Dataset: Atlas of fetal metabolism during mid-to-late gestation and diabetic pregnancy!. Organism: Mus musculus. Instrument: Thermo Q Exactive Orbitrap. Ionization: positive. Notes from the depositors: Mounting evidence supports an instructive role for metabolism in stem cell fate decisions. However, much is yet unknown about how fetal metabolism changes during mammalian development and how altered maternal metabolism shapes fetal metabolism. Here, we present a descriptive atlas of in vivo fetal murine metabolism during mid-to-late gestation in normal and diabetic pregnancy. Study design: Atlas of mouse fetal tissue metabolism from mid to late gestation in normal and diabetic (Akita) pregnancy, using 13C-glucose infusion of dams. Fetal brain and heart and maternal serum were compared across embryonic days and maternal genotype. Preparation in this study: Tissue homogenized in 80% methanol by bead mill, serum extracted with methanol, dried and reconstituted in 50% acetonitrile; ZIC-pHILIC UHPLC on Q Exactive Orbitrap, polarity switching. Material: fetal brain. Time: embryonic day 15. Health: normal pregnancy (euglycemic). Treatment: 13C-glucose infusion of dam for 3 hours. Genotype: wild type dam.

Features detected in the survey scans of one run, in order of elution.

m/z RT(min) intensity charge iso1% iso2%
427.152 0.29 4.5e3 - - -
171.120 0.35 8.2e3 - - -
423.247 0.41 5.9e3 - - -
234.917 0.41 4.3e3 - - -
340.121 0.46 4.9e3 - - -
405.221 0.52 6.4e3 - - -
278.083 0.52 5.5e3 - - -
240.122 0.52 5.3e3 - - -
166.143 0.58 6.7e3 - - -
222.112 0.58 4.2e3 - - -
283.102 0.63 5.5e3 - - -
161.117 0.69 6.2e3 - - -
408.366 0.69 4.6e3 - - -
254.149 0.69 4.4e3 - - -
424.361 0.80 5.2e3 - - -
97.991 0.80 5.0e3 - - -
234.037 0.86 6.3e3 - - -
211.066 0.86 5.4e3 - - -
155.117 0.91 6.2e3 - - -
327.077 0.91 6.1e3 - - -
171.106 0.91 5.9e3 - - -
186.943 0.91 5.9e3 - - -
268.153 0.91 4.8e3 - - -
171.120 0.97 8.4e3 - - -
340.121 0.97 6.1e3 - - -
142.026 0.97 5.3e3 - - -
118.100 0.97 4.7e3 - - -
126.052 0.97 4.5e3 - - -
238.154 1.03 7.2e3 - - -
234.116 1.03 6.1e3 - - -
229.126 1.03 4.0e3 - - -
371.028 1.08 6.0e3 - - -
212.178 1.14 3.2e4 - - -
205.143 1.14 5.2e3 - - -
146.117 1.14 5.0e3 - - -
120.972 1.14 4.9e3 - - -
251.127 1.20 4.7e3 - - -
179.106 1.20 4.5e3 - - -
382.199 1.31 1.1e5 - - -
212.062 1.31 5.7e4 - - -
342.201 1.31 3.9e4 - - -
212.127 1.36 7.0e4 - - -
212.012 1.36 6.6e4 - - -
213.094 1.36 5.9e4 - - -
330.169 1.36 5.4e4 - - -
92.948 1.41 1.9e5 - - -
732.327 1.46 1.8e5 - - -
87.175 1.46 1.7e5 - - -
84.061 1.46 1.7e5 - - -
92.732 1.46 1.1e5 - - -
90.177 1.50 2.0e5 - - -
87.511 1.50 2.0e5 - - -
570.455 1.50 2.0e5 - - -
300.699 1.50 1.9e5 - - -
468.388 1.50 1.9e5 - - -
862.627 1.50 1.8e5 - - -
614.481 1.50 1.6e5 - - -
81.729 1.50 1.6e5 - - -
371.314 1.50 1.1e5 - - -
83.837 1.50 9.7e4 - - -
532.383 1.55 2.0e5 - - -
226.216 1.55 1.9e5 - - -
370.276 1.55 1.9e5 - - -
78.391 1.55 1.9e5 - - -
306.299 1.55 1.5e5 - - -
359.314 1.55 1.5e5 - - -
183.136 1.55 1.4e5 - - -
184.065 1.55 1.1e5 - - -
87.287 1.55 9.7e4 - - -
71.085 1.60 1.7e5 - - -
271.225 1.60 1.5e5 - - -
690.505 1.60 1.5e5 - - -
308.294 1.60 1.5e5 - - -
70.820 1.60 1.4e5 - - -
512.414 1.60 1.3e5 - - -
772.583 1.60 9.9e4 - - -
563.183 1.65 1.9e5 - - -
70.065 1.65 1.7e5 - - -
267.121 1.65 1.7e5 - - -
676.489 1.65 1.6e5 - - -
70.570 1.65 1.6e5 - - -
290.210 1.65 1.6e5 - - -
247.232 1.65 1.5e5 - - -
149.132 1.65 1.4e5 - - -
272.185 1.65 1.4e5 - - -
326.231 1.65 1.3e5 - - -
403.173 1.70 2.0e5 - - -
158.153 1.70 2.0e5 - - -
294.205 1.70 1.9e5 - - -
153.090 1.70 1.9e5 - - -
135.116 1.70 1.7e5 - - -
236.112 1.70 1.7e5 - - -
502.293 1.70 1.5e5 - - -
426.356 1.75 2.0e5 - - -
401.158 1.75 1.9e5 - - -
212.200 1.75 1.8e5 - - -
107.070 1.75 1.8e5 - - -
272.257 1.80 1.9e5 - - -
300.289 1.80 1.9e5 - - -
198.148 1.80 1.8e5 - - -
262.200 1.80 1.7e5 - - -
200.164 1.80 1.6e5 - - -
544.338 1.80 1.5e5 - - -
172.169 1.80 1.5e5 - - -
226.179 1.80 9.0e4 - - -
266.205 1.85 1.6e5 - - -
183.101 1.85 1.5e5 - - -
180.101 1.85 1.5e5 - - -
187.126 1.85 1.1e5 - - -
314.146 1.85 1.0e5 - - -
203.138 1.85 1.0e5 - - -
188.164 1.90 1.9e5 - - -
141.090 1.90 9.5e4 - - -
257.148 1.90 7.8e4 - - -
158.117 1.95 1.8e5 - - -
228.159 1.95 1.7e5 - - -
256.165 1.95 1.5e5 - - -
186.112 1.95 1.4e5 - - -
218.138 1.95 1.4e5 - - -
219.112 1.95 1.3e5 - - -
210.148 1.95 1.2e5 - - -
128.107 1.95 1.0e5 - - -
226.143 1.95 9.5e4 - - -
125.096 1.95 9.3e4 - - -
200.145 2.00 2.0e5 - - -
220.154 2.00 1.9e5 - - -
228.122 2.00 1.8e5 - - -
244.154 2.00 1.5e5 - - -
139.111 2.00 1.3e5 - - -
172.096 2.00 1.2e5 - - -
260.185 2.05 1.7e5 - - -
194.117 2.05 1.5e5 - - -
192.185 2.05 1.5e5 - - -
136.021 2.05 8.0e4 - - -
146.117 2.10 1.3e5 - - -
359.314 2.10 1.1e5 - - -
383.326 2.10 8.7e4 - - -
590.358 2.10 8.1e4 - - -
283.330 2.10 6.5e4 - - -
251.102 2.10 6.0e4 - - -
462.296 2.15 1.3e5 - - -
152.047 2.15 1.2e5 - - -
125.071 2.15 1.1e5 - - -
168.122 2.15 9.3e4 - - -
112.087 2.15 8.1e4 - - -
212.060 2.15 6.7e4 - - -
971.669 2.15 5.2e4 - - -
144.101 2.15 3.8e4 - - -
151.096 2.21 1.3e5 - - -
130.086 2.21 1.1e5 - - -
174.021 2.21 8.9e4 - - -
173.128 2.21 7.8e4 - - -
433.329 2.21 6.3e4 - - -
831.568 2.21 5.9e4 - - -
813.544 2.21 4.6e4 - - -
329.004 2.21 4.0e4 - - -
136.061 2.26 1.0e5 - - -
100.076 2.26 9.9e4 - - -
348.309 2.26 5.1e4 - - -
206.138 2.26 4.1e4 - - -
752.517 2.26 4.1e4 - - -
282.150 2.31 1.6e5 - - -
579.367 2.31 8.5e4 - - -
282.312 2.31 7.4e4 - - -
377.344 2.31 5.6e4 - - -
189.131 2.31 5.3e4 - - -
202.053 2.31 4.2e4 - - -
765.598 2.31 4.1e4 - - -
143.081 2.31 2.8e4 - - -
144.065 2.36 1.5e5 - - -
86.060 2.36 8.5e4 - - -
432.236 2.36 4.4e4 - - -
171.137 2.36 3.2e4 - - -
236.112 2.36 3.0e4 - - -
282.247 2.41 1.0e5 - - -
155.081 2.41 4.8e4 - - -
247.172 2.41 3.0e4 - - -
246.133 2.41 2.8e4 - - -
401.246 2.41 2.8e4 - - -
223.117 2.47 3.3e4 - - -
146.980 2.52 1.3e5 - - -
123.040 2.52 7.1e4 - - -
150.058 2.52 6.5e4 - - -
123.059 2.52 4.1e4 - - -
127.050 2.52 3.7e4 - - -
170.092 2.52 3.5e4 - - -
243.097 2.52 3.1e4 - - -
354.284 2.52 2.8e4 - - -
123.091 2.52 2.6e4 - - -
160.096 2.58 1.5e5 - - -
176.037 2.58 1.2e5 - - -
154.049 2.58 8.1e4 - - -
159.112 2.58 6.2e4 - - -
102.055 2.58 5.4e4 - - -
124.052 2.58 4.8e4 - - -
132.102 2.58 3.6e4 - - -
164.136 2.58 2.5e4 - - -
177.065 2.58 2.3e4 - - -
154.990 2.63 1.3e5 - - -
509.183 2.63 6.9e4 - - -
123.060 2.63 3.7e4 - - -
332.184 2.63 2.4e4 - - -
147.026 2.63 2.0e4 - - -
246.169 2.69 2.0e5 - - -
161.092 2.69 4.4e4 - - -
189.123 2.69 4.0e4 - - -
146.072 2.69 2.2e4 - - -
271.074 2.74 1.9e5 - - -
250.093 2.74 1.5e5 1 10 -
248.169 2.74 4.8e4 - - -
262.023 2.74 3.3e4 - - -
217.179 2.74 3.3e4 - - -
235.117 2.74 2.7e4 - - -
434.334 2.74 2.3e4 - - -
476.166 2.74 2.1e4 - - -
234.133 2.79 1.2e5 - - -
212.130 2.79 6.1e4 - - -
147.076 2.79 5.7e4 - - -
297.143 2.79 4.7e4 - - -
173.080 2.79 2.1e4 - - -
146.165 2.79 1.8e4 - - -
128.953 2.79 1.8e4 - - -
213.123 2.79 1.6e4 - - -
212.080 2.84 3.4e4 - - -
115.050 2.84 1.9e4 - - -
146.046 2.84 1.8e4 - - -
204.032 2.84 1.4e4 - - -
212.012 2.90 9.1e4 - - -
148.133 2.90 3.2e4 - - -
188.091 2.90 3.1e4 - - -
272.077 2.90 2.7e4 - - -
170.081 2.90 2.6e4 - - -
145.979 2.90 2.4e4 - - -
260.160 2.90 2.1e4 - - -
279.133 2.90 2.1e4 - - -
219.079 2.90 1.9e4 - - -
148.096 2.90 1.7e4 - - -
150.055 2.95 5.4e4 - - -
154.060 2.95 4.9e4 - - -
164.037 2.95 4.4e4 - - -
304.299 2.95 3.4e4 - - -
216.066 2.95 2.2e4 - - -
118.123 2.95 2.0e4 - - -
286.102 3.00 1.5e5 1 11 -
169.060 3.00 5.5e4 - - -
168.101 3.00 3.6e4 - - -
229.081 3.00 2.3e4 - - -
308.084 3.00 1.8e4 - - -
109.032 3.00 1.8e4 - - -
74.097 3.00 1.8e4 - - -
223.107 3.00 1.7e4 - - -
206.080 3.05 7.9e4 - - -
240.101 3.05 7.6e4 1 24 -
236.167 3.05 4.9e4 - - -
377.144 3.05 3.6e4 - - -
204.086 3.05 2.8e4 - - -
283.103 3.11 2.0e5 1 13 -
312.129 3.11 1.1e5 1 17 -
309.325 3.11 4.8e4 - - -
219.133 3.11 3.6e4 - - -
220.100 3.11 3.6e4 - - -
254.101 3.11 3.2e4 - - -
462.150 3.11 3.2e4 - - -
220.092 3.11 3.2e4 - - -
90.055 3.11 2.1e4 - - -
134.081 3.11 1.9e4 - - -
388.195 3.11 1.3e4 - - -
276.179 3.16 1.4e5 - - -
151.061 3.16 1.2e5 - - -
220.161 3.16 3.8e4 - - -
212.136 3.16 2.5e4 - - -
212.117 3.16 2.4e4 - - -
259.076 3.16 1.8e4 - - -
151.086 3.16 1.8e4 - - -
177.054 3.16 1.4e4 - - -
246.113 3.21 1.0e5 - - -
264.081 3.21 4.2e4 - - -
220.140 3.21 4.2e4 - - -
165.086 3.21 3.9e4 - - -
256.058 3.21 3.1e4 - - -
224.091 3.21 3.0e4 - - -
220.071 3.21 2.6e4 - - -
305.084 3.21 2.0e4 - - -
346.072 3.21 1.9e4 - - -
180.087 3.21 1.9e4 - - -
274.164 3.21 1.6e4 - - -
453.186 3.26 1.9e5 1 21 -
220.108 3.26 1.5e5 1 7 -
220.103 3.26 5.5e4 - - -
220.096 3.26 3.9e4 - - -
282.221 3.26 2.3e4 - - -
252.048 3.26 2.0e4 - - -
227.102 3.26 1.8e4 - - -
415.210 3.26 1.7e4 - - -
164.091 3.26 1.5e4 - - -
258.073 3.32 1.6e5 - - -
184.096 3.32 1.2e5 1 12 -
281.294 3.32 4.2e4 - - -
113.035 3.32 3.7e4 - - -
74.060 3.32 3.0e4 - - -
217.082 3.32 2.9e4 - - -
191.048 3.32 1.5e4 - - -
191.102 3.32 1.5e4 - - -
405.198 3.32 1.5e4 - - -
461.209 3.37 2.0e5 1 22 -
220.106 3.37 1.3e5 1 8 -
221.115 3.37 7.6e4 - - -
178.053 3.37 5.0e4 - - -
245.117 3.37 2.9e4 - - -
226.082 3.37 1.6e4 - - -
196.016 3.37 1.6e4 - - -
346.160 3.37 1.6e4 - - -
265.175 3.37 1.2e4 - - -
195.065 3.37 1.2e4 - - -
220.153 3.42 1.2e5 - - -
220.128 3.42 9.9e4 - - -
220.203 3.42 6.0e4 - - -
220.076 3.42 4.8e4 - - -
220.162 3.42 3.8e4 - - -
220.135 3.42 2.9e4 - - -
223.124 3.42 2.0e4 - - -
480.230 3.42 1.7e4 - - -
323.094 3.42 1.7e4 - - -
88.022 3.42 1.5e4 - - -
225.122 3.42 1.4e4 - - -
260.071 3.42 1.3e4 - - -
256.117 3.42 1.3e4 - - -
247.117 3.42 1.1e4 - - -
324.090 3.48 5.1e4 - - -
150.112 3.48 4.9e4 - - -
245.094 3.48 4.8e4 - - -
479.190 3.48 3.7e4 - - -
98.023 3.48 3.1e4 - - -
251.077 3.48 1.6e4 - - -
135.075 3.48 1.4e4 - - -
238.179 3.48 1.4e4 - - -
235.168 3.48 1.2e4 - - -
287.220 3.48 1.0e4 - - -
182.056 3.53 7.9e4 - - -
220.032 3.53 6.8e4 - - -
390.222 3.53 4.5e4 - - -
257.112 3.53 2.6e4 - - -
427.154 3.53 1.5e4 - - -
243.136 3.53 1.5e4 - - -
114.055 3.58 1.8e5 - - -
245.149 3.58 1.6e5 1 13 -
220.082 3.58 9.2e4 - - -
139.050 3.58 5.9e4 - - -
195.096 3.58 4.6e4 - - -
242.112 3.58 4.5e4 - - -
182.048 3.58 4.0e4 - - -
189.148 3.58 2.1e4 - - -
274.273 3.58 1.3e4 - - -
146.081 3.64 1.6e5 - - -
90.055 3.64 6.9e4 - - -
401.101 3.64 4.2e4 - - -
342.201 3.64 4.0e4 - - -
185.059 3.64 3.8e4 - - -
206.048 3.64 3.7e4 - - -
214.068 3.64 3.6e4 - - -
234.982 3.64 3.2e4 - - -
126.066 3.64 2.3e4 - - -
246.144 3.64 1.8e4 - - -
469.195 3.64 1.7e4 - - -
176.070 3.64 1.7e4 - - -
468.242 3.64 1.4e4 - - -
136.075 3.64 1.3e4 - - -
255.144 3.64 1.3e4 - - -
353.206 3.64 1.3e4 - - -
270.180 3.64 1.3e4 - - -
168.032 3.69 1.8e5 - - -
171.076 3.69 9.0e4 - - -
211.996 3.69 5.6e4 - - -
190.014 3.69 5.1e4 - - -
218.102 3.69 4.9e4 - - -
220.150 3.69 4.6e4 - - -
200.091 3.69 4.2e4 - - -
174.075 3.69 3.8e4 - - -
258.169 3.69 3.5e4 - - -
423.082 3.69 3.5e4 - - -
137.058 3.69 3.4e4 - - -
213.051 3.69 3.1e4 - - -
355.171 3.69 2.8e4 - - -
126.022 3.69 2.7e4 - - -
193.133 3.69 2.5e4 - - -
347.148 3.69 1.8e4 - - -
270.108 3.69 1.5e4 - - -
139.042 3.69 1.5e4 - - -
434.037 3.69 1.4e4 - - -
246.097 3.69 1.2e4 - - -
215.138 3.75 9.9e4 - - -
413.122 3.75 9.8e4 1 19 -
212.062 3.75 8.3e4 - - -
212.105 3.75 6.2e4 - - -
146.117 3.75 5.9e4 - - -
212.137 3.75 3.4e4 - - -
188.037 3.75 3.3e4 - - -
114.077 3.75 2.6e4 - - -
300.288 3.75 2.0e4 - - -
136.044 3.75 1.9e4 - - -
